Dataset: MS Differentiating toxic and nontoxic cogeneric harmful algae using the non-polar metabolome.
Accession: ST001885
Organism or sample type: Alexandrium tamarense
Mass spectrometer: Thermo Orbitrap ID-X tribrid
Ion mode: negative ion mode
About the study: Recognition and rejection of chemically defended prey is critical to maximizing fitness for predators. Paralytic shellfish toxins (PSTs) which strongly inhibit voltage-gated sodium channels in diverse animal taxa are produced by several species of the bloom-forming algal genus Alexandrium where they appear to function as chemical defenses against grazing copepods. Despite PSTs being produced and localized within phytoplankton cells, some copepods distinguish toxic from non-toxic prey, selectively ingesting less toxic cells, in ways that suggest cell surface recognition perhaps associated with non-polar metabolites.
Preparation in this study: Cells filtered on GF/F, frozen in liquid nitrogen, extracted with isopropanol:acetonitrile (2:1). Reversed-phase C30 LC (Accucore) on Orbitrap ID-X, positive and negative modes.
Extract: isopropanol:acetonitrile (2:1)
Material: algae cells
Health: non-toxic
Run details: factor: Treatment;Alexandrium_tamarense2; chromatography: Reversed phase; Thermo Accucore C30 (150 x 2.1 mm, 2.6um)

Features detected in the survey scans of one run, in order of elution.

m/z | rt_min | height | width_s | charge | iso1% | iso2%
1373.959 | 4.41 | 1.2e5 | 4 | 1 | 71 | -
797.558 | 4.41 | 1.0e5 | 13 | - | - | -
772.522 | 4.42 | 4.9e5 | 5 | 1 | 37 | -
1099.664 | 4.42 | 4.5e5 | 4 | 1 | 84 | 33
728.547 | 4.42 | 2.4e5 | 6 | 1 | 46 | -
1074.871 | 4.42 | 2.1e5 | 2 | 1 | 50 | -
1354.998 | 4.42 | 1.9e5 | 4 | 1 | 95 | -
723.557 | 4.42 | 1.4e5 | 5 | - | - | -
701.552 | 4.42 | 1.3e5 | 8 | - | - | -
629.981 | 4.42 | 1.1e5 | 4 | - | - | -
766.505 | 4.42 | 1.0e5 | 5 | - | - | -
636.276 | 4.43 | 1.7e5 | 4 | - | - | -
770.480 | 4.43 | 1.3e5 | 4 | - | - | -
1347.958 | 4.43 | 1.2e5 | 4 | - | - | -
662.499 | 4.43 | 1.1e5 | 9 | - | - | -
1118.934 | 4.44 | 3.0e5 | 5 | 1 | 59 | -
1043.561 | 4.44 | 2.1e5 | 6 | 1 | 68 | -
642.490 | 4.44 | 2.0e5 | 8 | 1 | 52 | -
1204.952 | 4.44 | 1.5e5 | 3 | 1 | 56 | -
1185.994 | 4.45 | 6.3e5 | 4 | 1 | 76 | 34
173.436 | 4.45 | 1.9e5 | 8 | - | - | -
659.505 | 4.45 | 1.8e5 | 5 | - | - | -
1437.067 | 4.45 | 1.6e5 | 3 | 1 | 110 | -
1184.997 | 4.45 | 1.5e5 | 5 | - | - | -
882.683 | 4.45 | 1.4e5 | 3 | - | - | -
552.465 | 4.46 | 5.5e5 | 4 | 1 | 34 | -
677.547 | 4.46 | 5.3e5 | 7 | 1 | 57 | 14
746.488 | 4.46 | 3.8e5 | 6 | 1 | 46 | -
1141.972 | 4.46 | 3.4e5 | 3 | 1 | 85 | -
1286.032 | 4.46 | 2.8e5 | 5 | 1 | 94 | 68
1267.055 | 4.46 | 1.3e5 | 3 | 1 | 104 | -
985.519 | 4.47 | 5.4e5 | 5 | 1 | 76 | 21
901.549 | 4.47 | 3.1e5 | 5 | 1 | 64 | -
688.425 | 4.47 | 2.8e5 | 3 | - | - | -
915.546 | 4.47 | 2.7e5 | 7 | 1 | 76 | -
689.547 | 4.47 | 2.7e5 | 5 | - | - | -
607.458 | 4.47 | 2.0e5 | 6 | 1 | 37 | -
728.514 | 4.47 | 1.7e5 | 3 | - | - | -
815.510 | 4.47 | 1.6e5 | 10 | - | - | -
691.553 | 4.47 | 1.3e5 | 4 | - | - | -
961.535 | 4.47 | 1.2e5 | 4 | - | - | -
965.619 | 4.47 | 1.0e5 | 3 | - | - | -
1213.985 | 4.48 | 4.9e5 | 3 | 1 | 77 | -
837.529 | 4.48 | 4.4e5 | 3 | 1 | 45 | -
1125.680 | 4.48 | 3.9e5 | 5 | 1 | 62 | -
689.511 | 4.48 | 2.9e5 | 4 | 1 | 44 | -
630.487 | 4.48 | 2.2e5 | 4 | - | - | -
706.435 | 4.48 | 1.5e5 | 3 | - | - | -
732.525 | 4.48 | 1.5e5 | 6 | - | - | -
864.548 | 4.48 | 1.5e5 | 3 | - | - | -
807.530 | 4.48 | 1.5e5 | 3 | - | - | -
991.634 | 4.48 | 1.5e5 | 4 | - | - | -
1017.650 | 4.48 | 1.4e5 | 5 | 1 | 88 | -
1216.985 | 4.48 | 1.1e5 | 5 | - | - | -
485.274 | 4.48 | 3.6e5 | 2 | - | - | -
841.522 | 4.48 | 3.3e5 | 4 | 1 | 62 | -
830.592 | 4.48 | 3.3e5 | 3 | 1 | 40 | -
1201.745 | 4.48 | 2.1e5 | 4 | - | - | -
1080.634 | 4.48 | 2.0e5 | 3 | 1 | 70 | -
731.522 | 4.48 | 1.9e5 | 8 | - | - | -
440.252 | 4.48 | 1.7e5 | 2 | - | - | -
769.547 | 4.48 | 1.5e5 | 4 | 1 | 74 | -
248.961 | 4.48 | 1.3e5 | 6 | - | - | -
793.514 | 4.49 | 5.0e5 | 4 | - | - | -
903.636 | 4.49 | 4.8e5 | 4 | 1 | 55 | 19
1103.729 | 4.49 | 3.1e5 | 3 | 1 | 77 | -
779.535 | 4.49 | 2.5e5 | 3 | - | - | -
967.634 | 4.49 | 2.2e5 | 4 | 1 | 66 | 29
1001.550 | 4.49 | 2.1e5 | 4 | 1 | 97 | -
479.352 | 4.49 | 1.6e5 | 2 | - | - | -
626.537 | 4.49 | 1.4e5 | 4 | - | - | -
1015.782 | 4.49 | 1.4e5 | 3 | 1 | 93 | -
684.542 | 4.49 | 1.4e5 | 4 | - | - | -
957.524 | 4.49 | 1.2e5 | 4 | - | - | -
690.551 | 4.49 | 1.1e5 | 4 | - | - | -
705.542 | 4.49 | 1.1e5 | 3 | - | - | -
857.594 | 4.49 | 1.0e5 | 5 | - | - | -
928.834 | 4.50 | 5.7e5 | 3 | 1 | 69 | 21
505.352 | 4.50 | 4.1e5 | 3 | 1 | 44 | -
963.586 | 4.50 | 3.9e5 | 3 | 1 | 49 | -
892.541 | 4.50 | 3.0e5 | 4 | 1 | 44 | -
661.505 | 4.50 | 3.0e5 | 8 | - | - | -
771.451 | 4.50 | 2.7e5 | 3 | 1 | 46 | -
531.351 | 4.50 | 2.4e5 | 3 | - | - | -
649.614 | 4.50 | 2.1e5 | 3 | - | - | -
933.539 | 4.50 | 2.0e5 | 4 | 1 | 49 | -
744.519 | 4.50 | 1.9e5 | 5 | - | - | -
1067.634 | 4.50 | 1.9e5 | 3 | 1 | 66 | -
993.650 | 4.50 | 1.9e5 | 6 | 1 | 49 | -
339.326 | 4.50 | 1.8e5 | 3 | - | - | -
992.584 | 4.50 | 1.7e5 | 4 | - | - | -
683.489 | 4.50 | 1.7e5 | 2 | - | - | -
761.594 | 4.50 | 1.5e5 | 6 | - | - | -
828.636 | 4.50 | 1.4e5 | 2 | - | - | -
621.428 | 4.50 | 1.3e5 | 4 | - | - | -
569.022 | 4.50 | 1.1e5 | 3 | - | - | -
992.637 | 4.50 | 1.1e5 | 6 | - | - | -
713.500 | 4.50 | 1.1e5 | 6 | - | - | -
735.651 | 4.50 | 1.0e5 | 6 | - | - | -
691.563 | 4.51 | 5.9e5 | 3 | 1 | 29 | -
